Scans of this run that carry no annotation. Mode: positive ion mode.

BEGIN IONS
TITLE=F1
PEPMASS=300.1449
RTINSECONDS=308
283.182 100
185.152 88
279.005 76
290.143 73
239.102 63
239.234 62
151.109 59
239.136 59
282.246 56
196.982 54
298.201 53
284.190 45
203.083 44
221.012 44
257.122 41
226.212 40
249.066 40
256.173 36
END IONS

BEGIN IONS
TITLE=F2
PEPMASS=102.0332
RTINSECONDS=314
88.023 100
79.017 86
97.027 25
100.031 16
82.024 16
89.027 15
91.024 13
97.043 12
91.009 9
88.123 8
99.087 8
97.135 7
90.018 5
93.021 5
88.048 3
99.983 3
END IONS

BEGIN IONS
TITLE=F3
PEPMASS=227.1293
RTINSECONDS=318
83.085 100
155.129 37
117.068 36
181.922 36
143.995 34
114.090 32
178.998 32
227.127 31
151.073 30
214.147 30
162.982 27
160.033 25
189.027 25
211.076 25
187.924 24
155.112 23
203.029 23
174.063 22
END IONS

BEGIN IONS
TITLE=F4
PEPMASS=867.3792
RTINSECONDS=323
453.171 100
455.179 25
332.042 16
346.925 15
470.072 14
575.005 14
836.336 14
338.131 13
453.226 13
710.454 13
632.998 13
266.999 12
313.175 12
865.048 12
454.178 12
280.169 11
716.854 11
409.316 11
END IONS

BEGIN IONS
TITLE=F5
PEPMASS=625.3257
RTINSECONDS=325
625.325 100
622.372 36
227.137 27
437.195 24
437.209 22
149.066 19
526.975 17
392.190 16
427.177 16
608.307 16
199.170 16
290.980 16
623.360 15
551.311 14
301.140 14
526.090 14
590.347 14
622.070 14
END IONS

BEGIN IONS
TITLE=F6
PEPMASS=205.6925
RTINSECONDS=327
139.115 100
165.113 88
164.083 85
195.030 78
187.154 77
125.985 74
164.993 70
186.111 68
194.109 66
184.020 62
184.193 61
162.102 57
170.151 57
90.981 55
99.086 55
123.052 42
88.948 20
142.895 7
END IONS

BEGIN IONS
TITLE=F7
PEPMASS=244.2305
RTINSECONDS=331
244.229 100
203.109 71
88.039 52
186.017 51
205.064 49
210.128 49
227.206 46
228.205 46
230.953 44
203.960 41
157.991 40
146.009 37
221.051 37
126.953 35
149.098 32
184.002 31
172.102 28
183.183 22
END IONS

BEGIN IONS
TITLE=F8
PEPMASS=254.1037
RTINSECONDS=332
254.104 100
224.077 69
97.065 63
123.050 59
201.097 58
202.085 58
195.980 57
97.100 55
191.108 53
197.024 52
194.011 51
197.116 49
248.916 49
252.202 46
193.200 43
194.085 43
173.098 37
214.049 37
END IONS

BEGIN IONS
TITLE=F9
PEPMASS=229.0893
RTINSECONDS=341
229.091 100
151.039 30
186.958 20
211.927 16
175.151 15
147.988 15
142.971 15
115.100 14
161.087 13
162.009 13
176.980 13
213.101 12
217.125 12
138.989 12
183.177 12
158.962 11
160.046 11
188.121 11
END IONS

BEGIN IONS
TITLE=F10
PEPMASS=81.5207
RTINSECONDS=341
76.516 100
79.017 82
END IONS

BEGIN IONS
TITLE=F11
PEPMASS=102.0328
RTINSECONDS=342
88.023 100
97.029 43
79.018 34
102.033 16
88.000 10
84.955 10
100.034 10
83.101 8
82.077 4
END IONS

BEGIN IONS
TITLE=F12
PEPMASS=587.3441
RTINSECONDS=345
397.228 100
570.341 87
227.127 83
415.236 77
569.341 67
399.241 60
124.084 59
400.238 58
125.099 56
569.966 54
134.101 52
584.396 52
171.104 47
381.238 47
449.081 46
362.137 44
189.114 42
195.074 42
END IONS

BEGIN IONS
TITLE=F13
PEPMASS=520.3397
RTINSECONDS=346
243.103 100
89.075 96
276.163 95
208.947 93
181.164 91
331.129 91
359.177 91
457.181 91
517.854 88
517.343 83
346.857 82
273.184 79
403.156 79
511.324 78
402.486 76
456.213 76
131.070 75
89.060 74
END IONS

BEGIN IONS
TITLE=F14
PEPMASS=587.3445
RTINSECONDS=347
171.101 100
227.128 100
189.113 81
215.177 61
155.151 60
399.248 58
153.095 55
585.414 55
551.355 49
141.096 47
277.085 47
333.092 47
397.297 47
455.223 47
125.096 47
397.222 47
569.331 46
321.152 45
END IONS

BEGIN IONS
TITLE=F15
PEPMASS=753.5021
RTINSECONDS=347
753.497 100
512.475 15
680.479 15
441.195 14
639.967 14
750.834 14
249.056 14
389.187 14
641.377 14
654.911 13
199.174 13
124.037 13
355.126 12
625.922 12
201.006 12
347.139 12
618.162 12
712.398 12
END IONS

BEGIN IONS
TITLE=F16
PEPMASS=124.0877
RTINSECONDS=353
124.088 100
91.028 17
END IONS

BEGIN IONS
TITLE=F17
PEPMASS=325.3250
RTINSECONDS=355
325.321 100
157.105 34
176.982 27
283.333 27
224.139 26
293.724 26
287.097 23
99.091 23
235.101 22
269.171 22
278.216 22
169.193 22
278.179 21
101.068 20
135.044 20
237.176 19
249.264 19
265.141 19
END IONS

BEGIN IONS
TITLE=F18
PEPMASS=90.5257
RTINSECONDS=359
88.022 100
77.014 59
79.016 50
88.070 15
79.075 14
END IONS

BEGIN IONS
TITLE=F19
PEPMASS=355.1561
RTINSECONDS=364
355.157 100
99.069 57
97.106 55
331.361 50
142.945 48
131.104 43
250.266 43
312.306 43
331.311 43
154.049 39
286.998 39
172.097 38
319.255 37
331.206 37
194.093 35
353.307 35
332.313 35
106.980 34
END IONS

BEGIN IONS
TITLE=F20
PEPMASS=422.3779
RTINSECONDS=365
322.315 100
422.379 82
376.326 34
393.351 29
377.328 20
355.150 19
321.355 16
350.350 15
338.368 15
350.381 14
89.063 13
90.975 13
210.194 13
348.331 13
358.323 13
275.249 12
355.214 12
233.160 12
END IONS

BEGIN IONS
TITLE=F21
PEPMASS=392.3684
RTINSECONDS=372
392.368 100
349.360 34
304.059 24
375.330 21
390.232 21
149.028 19
227.198 18
274.952 18
314.207 18
319.953 18
329.111 18
97.100 17
321.163 17
158.994 17
269.184 17
297.282 16
114.095 16
332.347 15
END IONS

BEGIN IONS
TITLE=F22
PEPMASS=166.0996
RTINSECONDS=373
166.100 100
124.091 90
84.959 50
148.092 38
107.013 35
106.045 31
130.959 29
151.071 29
97.074 27
102.968 26
143.996 23
125.985 21
121.974 20
149.076 19
163.061 9
94.999 3
END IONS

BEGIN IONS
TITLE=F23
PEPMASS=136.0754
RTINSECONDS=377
136.075 100
116.976 17
89.117 2
110.974 2
END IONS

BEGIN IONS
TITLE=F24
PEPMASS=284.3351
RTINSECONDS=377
284.337 100
243.151 13
171.139 10
241.242 10
157.123 10
126.095 10
237.219 10
249.256 10
181.173 8
118.097 8
163.095 8
166.102 7
273.140 7
169.121 7
186.003 7
239.238 7
265.249 7
282.271 7
END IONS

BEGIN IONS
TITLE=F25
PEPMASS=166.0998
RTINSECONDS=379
166.100 100
124.088 54
125.991 34
84.960 19
108.069 14
143.993 12
128.146 11
125.072 11
137.962 10
125.114 8
END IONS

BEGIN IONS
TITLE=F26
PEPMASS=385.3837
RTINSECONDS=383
324.330 100
385.384 87
325.331 25
326.338 3
367.215 2
326.102 2
331.286 2
END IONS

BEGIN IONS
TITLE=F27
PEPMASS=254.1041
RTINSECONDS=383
172.099 100
254.104 59
239.150 43
173.132 40
125.096 35
175.102 34
219.213 34
87.049 32
112.133 30
194.995 30
105.068 29
122.064 27
109.100 26
174.098 26
195.087 24
101.060 24
151.120 23
125.988 23
END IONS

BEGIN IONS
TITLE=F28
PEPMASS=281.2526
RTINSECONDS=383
263.240 100
255.055 86
179.004 73
113.099 69
270.157 67
265.226 66
201.058 63
207.173 61
220.133 61
119.085 60
157.125 58
99.117 56
155.090 54
161.138 53
167.123 53
224.053 53
97.103 52
125.130 52
END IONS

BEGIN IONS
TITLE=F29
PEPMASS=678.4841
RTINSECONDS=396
678.489 100
133.085 44
121.062 27
291.233 27
248.212 20
656.435 20
346.251 20
375.975 20
661.464 19
177.116 19
544.392 19
308.991 18
417.246 18
655.707 18
289.179 17
87.046 17
133.101 17
186.135 17
END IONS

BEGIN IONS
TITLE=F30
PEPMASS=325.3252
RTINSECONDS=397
325.324 100
283.265 33
317.164 30
323.233 27
323.264 24
141.989 24
265.255 22
285.284 20
211.170 19
277.103 16
183.067 16
261.258 15
111.131 14
173.079 13
219.219 11
303.152 11
310.111 9
288.159 5
END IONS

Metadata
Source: Homo sapiens
Acquired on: maXis
Preparation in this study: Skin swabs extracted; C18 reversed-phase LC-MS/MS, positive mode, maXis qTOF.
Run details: material: skin swab; method: C18 reversed-phase, positive mode, maXis
Study: Skin of the Hadza - C18-LC-MS/MS Positive Polarity
Keywords: food, honey, plants, environment
